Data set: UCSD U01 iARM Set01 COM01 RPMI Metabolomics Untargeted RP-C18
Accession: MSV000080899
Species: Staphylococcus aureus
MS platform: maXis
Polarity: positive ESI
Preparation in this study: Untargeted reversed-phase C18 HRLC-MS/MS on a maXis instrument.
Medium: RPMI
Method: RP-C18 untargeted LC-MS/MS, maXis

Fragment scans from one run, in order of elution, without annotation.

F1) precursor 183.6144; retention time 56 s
strong (>30%): 110.0760
medium (5-30%): 83.0661 86.1022 93.0501
weak (<5%): 70.0715 81.0504 82.0579 94.0530 95.0645 111.0787 116.0754 156.0811

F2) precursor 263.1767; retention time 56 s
strong (>30%): 70.0716 86.1020 130.0905 147.1171 157.1378 244.1687
medium (5-30%): 84.0501 84.0865 98.0646 102.0600 110.0756 129.1063 132.1053 197.1325 226.1586 245.1736
weak (<5%): 69.0757 71.0757 72.0872 85.0545 87.1037 101.1120 116.0730 120.0844 126.0580 130.0541 131.0982 136.0792 141.0704 148.0660 148.1200 158.1408 171.1181 209.1309 213.1287 227.1177

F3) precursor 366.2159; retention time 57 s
strong (>30%): 110.0762 166.0653 234.1270 251.1535
medium (5-30%): 86.1021 111.0795 138.0704 156.0810 178.1379 190.1376 223.1589 235.1232 253.1328
weak (<5%): 83.0658 93.0500 95.0653 116.0752 120.0853 122.0756 129.1072 167.0679 179.1406 188.0740 207.1646 224.1620 236.1251 252.1562 254.1345 269.1649

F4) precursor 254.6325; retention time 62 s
strong (>30%): 110.0761 195.1167
medium (5-30%): 70.0720 83.0661 84.0504 84.0865 86.1018 93.0502 98.0660 111.0789 120.0851 125.0755 167.1218 196.1191 227.1172
weak (<5%): 87.1060 95.0655 122.0758 122.1015 126.0800 129.1069 138.0708 141.0701 143.1220 154.0798 156.0826 166.0661 168.1255 179.1405 181.1109 194.1303 209.1069 223.1601 234.1255 235.1230 251.1544

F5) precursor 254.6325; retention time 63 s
strong (>30%): 110.0761 195.1166
medium (5-30%): 84.0500 86.1023 120.0860 125.0753 143.1225 167.1223 227.1175
weak (<5%): 70.0722 83.0663 84.0856 85.0516 93.0492 95.0641 96.0510 98.0651 111.0791 121.0878 122.0997 129.1049 136.0904 138.0692 141.0699 154.0807 156.0820 166.0649 166.0927 168.1251 178.1386 181.1118 194.1322 196.1176 209.1085 223.1592 235.1292

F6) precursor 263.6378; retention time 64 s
strong (>30%): 110.0761
medium (5-30%): 84.0503 86.1021 111.0792 143.1223 227.1174
weak (<5%): 70.0713 83.0661 85.0531 93.0500 95.0657 96.0496 102.0597 122.0752 136.0906 138.0701 141.0697 147.1166 156.0810 166.0654 178.1380 181.1121 209.1071 223.1591 228.1202 234.1275 244.1700 245.1427 251.1532

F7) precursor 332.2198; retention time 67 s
strong (>30%): 86.1019 185.1682
medium (5-30%): 72.0875 120.0698 129.1059 146.0649 159.0956 187.1479 201.0912 201.1264 213.1649 219.1365
weak (<5%): 69.0758 70.0715 84.0494 84.0858 87.1072 101.0757 102.0601 110.0764 127.0910 130.0549 132.0874 138.0970 141.1052 155.0867 156.0811 157.1369 158.0652 160.0993 170.0648 175.0922 183.1164 186.1693 197.1327 215.1444

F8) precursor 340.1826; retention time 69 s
strong (>30%): 110.0761 155.0971 266.1274 323.1483
medium (5-30%): 70.0712 84.0498 86.1012 129.1068 130.0549 136.0787 147.0808 147.1167 186.0905 221.1078 227.1052 244.1337 244.1680 248.1158 249.0999 258.1582 286.1519 287.1297 288.1128 305.1369
weak (<5%): 83.0668 84.0849 102.0590 111.0781 140.0860 141.0704 158.0968 168.0804 253.1682 260.1126 267.1247 306.1275

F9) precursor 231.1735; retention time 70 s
strong (>30%): 70.0715 72.0867 86.1020 116.0755
medium (5-30%): 69.0752 84.0500 84.0878 87.1043 110.0766 113.1120 132.1069 138.0975 141.1069 142.1104 183.1171
weak (<5%): 85.0455 113.0427 114.0945 114.1156 129.1062 130.0695 170.1033 229.1588

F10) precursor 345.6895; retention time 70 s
strong (>30%): 72.0869 86.1018 102.0593 129.1070 130.0902 147.1176 156.1057 173.1331 183.1168 201.1272 262.1424
medium (5-30%): 70.0711 84.0497 84.0869 88.0450 101.0763 110.0751 116.0750 118.0908 128.1110 130.0546 138.0954 155.1223 157.1023 184.1181 185.0609 187.1492 199.1133 209.0963 211.1109 217.1554 226.1234 227.1069 229.1215 244.1319 245.1169

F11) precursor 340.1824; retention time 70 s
strong (>30%): 110.0761 155.0971 266.1291 288.1111 323.1488
medium (5-30%): 70.0717 84.0493 86.1014 111.0784 129.1073 130.0540 147.0810 186.0907 221.1060 227.1068 244.1327 244.1675 248.1177 249.1009 253.1678 267.1306 287.1286 289.1139 305.1394 306.1253
weak (<5%): 84.0869 116.0750 136.0809 156.0985 158.0959 176.0840 241.1329 250.1040 258.1573 260.1155 324.1505

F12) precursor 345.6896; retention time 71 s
strong (>30%): 72.0865 86.1021 102.0600 129.1064 130.0908 173.1325 183.1165 201.1275 262.1424
medium (5-30%): 70.0718 84.0502 84.0865 101.0766 110.0763 116.0753 118.0900 128.1115 130.0541 138.0957 142.1281 147.1165 155.1230 156.1060 157.1043 184.1155 185.0579 199.1122 202.1301 209.0964 227.1066 229.1208 244.1308 245.1154
weak (<5%): 174.1344 226.1220 263.1453

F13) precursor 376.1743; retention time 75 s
strong (>30%): 84.0499 86.1016 102.0597 132.1062 136.0797 166.0897 181.0650 183.1171 199.0753 201.1263 217.0867 247.1326
medium (5-30%): 110.0765 116.0736 129.1066 130.0534 130.0908 133.0652 136.0451 139.0558 141.1062 147.1164 155.0844 157.0651 171.0805 182.0666 187.1107 197.1318 209.0589 212.0953 226.0859 227.0735 229.1209 235.1512 243.1380 294.1488

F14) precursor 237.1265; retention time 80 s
strong (>30%): 120.0854
medium (5-30%): 103.0608 110.0758 121.0883 132.0499 146.0651 166.0920
weak (<5%): 84.0873 156.0860 235.1237

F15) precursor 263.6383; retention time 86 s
strong (>30%): 110.0760
medium (5-30%): 70.0720 84.0505 84.0862 86.1018 96.0500 111.0808 120.0867 129.1067 130.0550 142.0539 143.1243 147.1177 157.1384 209.1073 223.1572 227.1171 244.1682
weak (<5%): 82.0570 83.0670 93.0499 98.0644 102.0588 124.0442 126.0580 130.0921 138.0730 156.0806 166.0649 167.0854 178.1370 181.1143 234.1275 245.1485 251.1530 255.1393

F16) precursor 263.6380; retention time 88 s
strong (>30%): 110.0764
medium (5-30%): 70.0717 84.0499 84.0872 86.1020 96.0495 111.0798 120.0849 130.0549 130.0914 142.0541 143.1230 147.1175 166.0651 209.1060 223.1596 227.1177 244.1683
weak (<5%): 83.0657 85.0499 93.0503 95.0648 122.0766 124.0438 129.1075 138.0708 156.0800 157.1389 178.1376 181.1113 187.0738 228.1211 234.1277 245.1420 251.1542 255.1384

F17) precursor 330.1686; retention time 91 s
strong (>30%): 84.0498 86.1020 183.1159
medium (5-30%): 70.0732 72.0863 74.0663 84.0875 102.0603 116.0756 120.0697 128.0754 138.0953 141.1085 155.1203 185.1670 187.1446 197.1357 217.1229
weak (<5%): 127.0900 130.0554 139.9798 201.1406 211.1133 221.0918

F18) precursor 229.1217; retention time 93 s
strong (>30%): 72.0870 84.0503 86.1029 116.0742 141.1067
medium (5-30%): 70.0716 84.0852 85.0480 110.0768 113.0382 113.1125 118.0921 129.1079 138.0968 142.1051 155.1255 183.1158

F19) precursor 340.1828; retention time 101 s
strong (>30%): 110.0763 155.0970 266.1276 305.1379 323.1492
medium (5-30%): 70.0714 84.0503 86.1020 111.0780 130.0539 138.0717 147.0800 186.0907 221.1070 227.1074 244.1322 248.1168 249.1011 260.1177 267.1307 287.1277 288.1121 306.1264 324.1527
weak (<5%): 83.0652 101.0766 158.0976 168.0805 176.0851 220.1224 227.0695 238.1365 250.1036 253.1692 289.1138 299.1733

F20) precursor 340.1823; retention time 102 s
strong (>30%): 110.0760 155.0969 266.1273 323.1489
medium (5-30%): 70.0715 84.0500 86.1022 111.0795 130.0539 147.0805 186.0913 221.1067 227.1060 244.1322 248.1161 249.1018 260.1178 267.1305 287.1274 288.1136 305.1380 324.1500
weak (<5%): 101.0770 120.0851 123.0593 138.0723 141.0691 156.1000 158.0960 168.0810 176.0860 244.1697 250.1047 253.1667 289.1156 306.1319

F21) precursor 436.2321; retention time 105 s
strong (>30%): 188.0741
medium (5-30%): 146.0645 189.0778 205.0997
weak (<5%): 70.0710 84.0487 86.1020 102.0592 110.0756 118.0697 130.0540 132.0848 144.0857 146.0363 147.0712 148.0638 159.0951 160.0985 170.0627 187.1488 190.0841 203.1073 206.1049 215.1416 229.1582 231.1732 241.0849 244.1333 266.1239 311.0945

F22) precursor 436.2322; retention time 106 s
strong (>30%): 188.0743
medium (5-30%): 144.0848 146.0643 159.0970 189.0779 205.1010 206.1034
weak (<5%): 70.0713 84.0484 86.1031 102.0594 110.0755 118.0695 130.0546 132.0848 147.0704 148.0656 160.0986 169.1373 170.0637 187.1482 190.0808 230.1167 231.1741 244.1325

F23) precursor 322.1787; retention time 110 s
strong (>30%): 120.0852
medium (5-30%): 72.0855 86.1009 104.0571 121.0874 172.1193 173.1294 217.1397 219.1529 223.1120 272.1368
weak (<5%): 70.0729 102.0606 157.0833 188.0763 195.0909 221.0945

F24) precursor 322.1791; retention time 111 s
strong (>30%): 120.0854
medium (5-30%): 72.0871 86.1019 104.0582 110.0757 146.0678 172.1196 173.1264 174.1185 217.1390 219.1505 223.1104
weak (<5%): 70.0702 84.0504 84.0872 103.0605 121.0888 122.0918 141.1060 167.0863 213.0909 272.1385

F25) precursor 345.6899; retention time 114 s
strong (>30%): 84.0869 86.1015 127.0904 129.1072 130.0919 147.1178 173.1326 262.1431
medium (5-30%): 72.0879 74.0663 84.0510 99.0967 101.0746 110.0746 122.0753 130.0552 142.1281 155.0844 155.1220 157.1003 174.1333 183.1158 184.1162 185.0600 197.0956 201.1262 203.0704 209.0938 215.1063 226.1213 244.1359 245.1189 250.1298 263.1440 278.1284 335.1457

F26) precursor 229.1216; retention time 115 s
strong (>30%): 84.0502
medium (5-30%): 70.0722 72.0879 85.0466 86.1023 113.1121 116.0753 118.0904 138.0945 141.1049 183.1173
weak (<5%): 84.0865 110.0761 113.0391 155.1211

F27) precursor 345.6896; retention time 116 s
strong (>30%): 84.0863 86.1023 127.0914 129.1068 130.0906 147.1165 173.1330 262.1438
medium (5-30%): 72.0866 74.0674 84.0509 88.0460 95.0643 101.0766 110.0761 122.0763 128.1099 130.0541 138.0954 141.1063 142.1277 155.0876 155.1219 157.1033 169.1002 183.1158 185.0614 187.1495 197.0969 201.1269 203.0686 226.1197 244.1315 263.1491 278.1314 335.1523

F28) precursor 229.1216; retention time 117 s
strong (>30%): 84.0502
medium (5-30%): 70.0708 72.0871 86.1025 116.0754 118.0903 138.0964 141.1062 183.1166
weak (<5%): 82.0713 84.0860 85.0491 96.0869 110.0753 113.0385 113.1117 130.0562 155.1219

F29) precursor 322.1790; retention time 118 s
strong (>30%): 120.0852 172.1209
medium (5-30%): 72.0868 86.1014 104.0586 124.1146 173.1288 217.1399 223.1110
weak (<5%): 110.0744 141.1075 150.0672 174.1172 219.1503

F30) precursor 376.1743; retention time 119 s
strong (>30%): 84.0505 86.1019 102.0594 136.0795 181.0646 217.0850
medium (5-30%): 72.0878 85.0341 88.0449 116.0757 129.1073 130.0556 130.0918 132.1057 133.0653 136.0444 139.0541 147.1160 153.0687 154.0541 157.0636 172.0645 182.0492 185.0630 197.1322 198.1333 199.0762 200.0615 218.0898 229.1207 229.1589 233.1300 243.1364 245.0782 312.1959
weak (<5%): 70.0715

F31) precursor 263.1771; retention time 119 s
strong (>30%): 70.0717 86.1013 130.0903 147.1177 157.1370 244.1681
medium (5-30%): 84.0496 84.0875 98.0650 102.0597 104.0601 110.0763 120.0859 126.0593 129.1062 130.0695 148.1157 156.0837 160.0793 167.0847 175.0905 195.0764 226.1574
weak (<5%): 130.0519 245.1730

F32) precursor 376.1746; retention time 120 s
strong (>30%): 84.0504 86.1022 102.0596 136.0798 154.0544 181.0644 197.1311 199.0757 217.0848
medium (5-30%): 70.0720 84.0862 85.0359 88.0446 98.0299 116.0748 129.1063 130.0562 130.0897 132.1062 133.0654 136.0445 139.0548 147.1167 153.0713 153.1062 157.0652 172.0642 182.0503 198.1337 200.0579 218.0894 233.1351 239.1428 243.1377 245.0811 312.1936

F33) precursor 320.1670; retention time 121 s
strong (>30%): 120.0853 172.1193 217.1417
medium (5-30%): 84.0501 84.0894 86.1026 96.0873 104.0579 110.0768 132.0533 132.1054 143.1221 157.0844 159.0788 173.1273 175.0908 189.1282 219.1309 219.1544 223.1097

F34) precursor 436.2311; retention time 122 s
strong (>30%): 102.0591 130.0532 188.0745 244.1327
medium (5-30%): 70.0716 84.0502 86.1022 110.0756 116.0757 132.1055 144.0814 146.0643 147.0802 148.0657 159.0961 183.1167 189.0784 201.1256 205.1007 211.1087 213.0912 227.1072 241.0867 245.1351 308.1609 311.0876 323.1597 391.1987 433.2518

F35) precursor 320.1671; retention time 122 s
strong (>30%): 86.1030 120.0859 172.1198 217.1407
medium (5-30%): 72.0873 84.0501 87.1049 104.0576 110.0761 121.0866 124.1163 130.0678 132.0470 132.1071 146.0640 158.0688 189.1260 223.1105

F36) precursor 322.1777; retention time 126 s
strong (>30%): 120.0854 172.1201
medium (5-30%): 72.0864 86.1026 104.0567 121.0885 217.1409 223.1133
weak (<5%): 84.0844 124.1175 129.1042 141.1064 157.0807 169.1375 173.1284 218.1449 219.1533 226.1595

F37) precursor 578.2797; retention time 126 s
strong (>30%): 173.1323 229.1586 231.1006 244.1341 259.0938 328.1170
medium (5-30%): 70.0717 86.1014 102.0597 167.0853 175.1103 183.1514 185.0954 195.0779 201.1251 203.1063 213.0940 215.1393 217.0847 229.1234 230.1624 241.0848 244.0944 245.1313 268.1307 310.1070 312.1960 316.1884 332.1295 346.1264 350.1393 350.2068 376.1930 428.2163 441.2011 514.2890

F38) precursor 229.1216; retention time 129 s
strong (>30%): 84.0502
medium (5-30%): 72.0869 118.0912 138.0957 141.1064 183.1173
weak (<5%): 70.0708 73.0906 85.0496 86.1018 113.0407 113.1127 116.0751 155.1217

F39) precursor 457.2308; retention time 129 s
strong (>30%): 118.0909 183.1165 215.1425 229.1217
medium (5-30%): 70.0713 72.0871 84.0501 86.1025 110.0759 130.0553 147.0811 155.0969 155.1204 167.0858 169.1375 184.1192 195.0802 201.1280 211.1102 213.0902 216.1450 227.1077 229.1572 230.1224 244.1314 266.1275 305.1387 323.1486 324.1513 408.2372 436.2316 437.2337
weak (<5%): 102.0590 212.1110 288.1117 409.2392

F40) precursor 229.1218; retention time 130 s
strong (>30%): 72.0871 84.0500
medium (5-30%): 118.0909 138.0964 155.1232 183.1171
weak (<5%): 70.0714 73.0897 85.0502 86.1016 113.0391 113.1118 116.0757 139.0981 141.1067 169.1023 229.1237
